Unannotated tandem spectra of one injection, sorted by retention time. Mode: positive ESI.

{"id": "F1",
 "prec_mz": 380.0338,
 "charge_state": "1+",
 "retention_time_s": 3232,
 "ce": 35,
 "mz": [311.9290],
 "intensity": [100]}

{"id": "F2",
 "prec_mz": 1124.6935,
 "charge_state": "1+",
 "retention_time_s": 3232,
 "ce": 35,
 "mz": [994.6509,995.5818,1038.6323,1065.7494,1066.6626,1067.6624,1096.5991,1105.7548,1106.6086],
 "intensity": [3,7,3,30,100,4,4,6,26]}

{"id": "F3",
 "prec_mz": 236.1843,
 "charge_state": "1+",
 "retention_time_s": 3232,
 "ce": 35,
 "mz": [86.0660,87.0620],
 "intensity": [100,57]}

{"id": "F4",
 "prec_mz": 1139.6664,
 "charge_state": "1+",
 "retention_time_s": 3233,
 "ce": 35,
 "mz": [1010.4556,1053.6023,1081.5332,1082.5938,1111.5917,1121.5393],
 "intensity": [4,2,100,4,2,41]}

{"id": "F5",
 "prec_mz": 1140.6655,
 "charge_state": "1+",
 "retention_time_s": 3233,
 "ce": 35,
 "mz": [1010.5667,1011.5330,1054.4609,1081.5581,1082.5454,1112.6747,1121.5898,1122.5657],
 "intensity": [2,4,3,48,100,2,17,43]}

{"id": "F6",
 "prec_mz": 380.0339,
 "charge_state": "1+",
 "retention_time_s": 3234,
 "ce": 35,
 "mz": [311.9617],
 "intensity": [100]}

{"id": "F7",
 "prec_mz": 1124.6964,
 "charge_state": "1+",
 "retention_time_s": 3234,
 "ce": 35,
 "mz": [994.7250,995.5970,1038.5836,1065.6860,1066.6123,1067.4998,1096.7119,1106.4912],
 "intensity": [2,6,4,18,100,4,3,28]}

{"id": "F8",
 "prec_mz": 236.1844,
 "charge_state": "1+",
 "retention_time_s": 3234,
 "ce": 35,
 "mz": [86.0673,87.0675],
 "intensity": [100,54]}

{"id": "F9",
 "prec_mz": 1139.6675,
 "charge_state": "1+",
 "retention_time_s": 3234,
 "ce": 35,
 "mz": [1010.5042,1053.7323,1081.5710,1082.6274,1111.5693,1121.6040],
 "intensity": [4,3,100,3,3,38]}

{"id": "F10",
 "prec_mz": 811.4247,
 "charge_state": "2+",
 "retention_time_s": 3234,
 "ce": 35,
 "mz": [308.2144,665.7354,666.4758,672.0550,679.8190,680.4999,681.4089,722.8002,723.5594,727.6288,728.4055,736.7993,737.4770,780.0887,788.5065,793.6533,794.5112,802.2112,995.4689,1065.5291,1066.4974,1067.5974,1164.5181,1165.5593,1166.5607,1221.5427,1222.5245,1223.5845],
 "intensity": [2,4,14,3,7,52,5,13,5,2,6,100,37,3,22,12,3,6,4,5,7,2,10,18,8,4,8,3]}

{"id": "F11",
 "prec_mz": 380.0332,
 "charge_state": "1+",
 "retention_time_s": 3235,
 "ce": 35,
 "mz": [311.9677],
 "intensity": [100]}

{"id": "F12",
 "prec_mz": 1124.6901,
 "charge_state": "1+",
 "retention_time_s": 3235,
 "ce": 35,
 "mz": [864.4437,994.4941,995.5211,1038.5872,1065.5741,1066.5828,1067.6305,1096.6824,1105.7651,1106.6499],
 "intensity": [2,3,8,4,35,100,4,3,9,24]}

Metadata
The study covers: Solanum lycopersicum, Solanum peruvianum, Solanum pennellii, Solanum galapagense
Mass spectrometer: LTQ-FT (Thermo Fisher Scientific)
Sample: tissue: fruit; cultivar: LA1777; organism: Solanum habrochaites
Title: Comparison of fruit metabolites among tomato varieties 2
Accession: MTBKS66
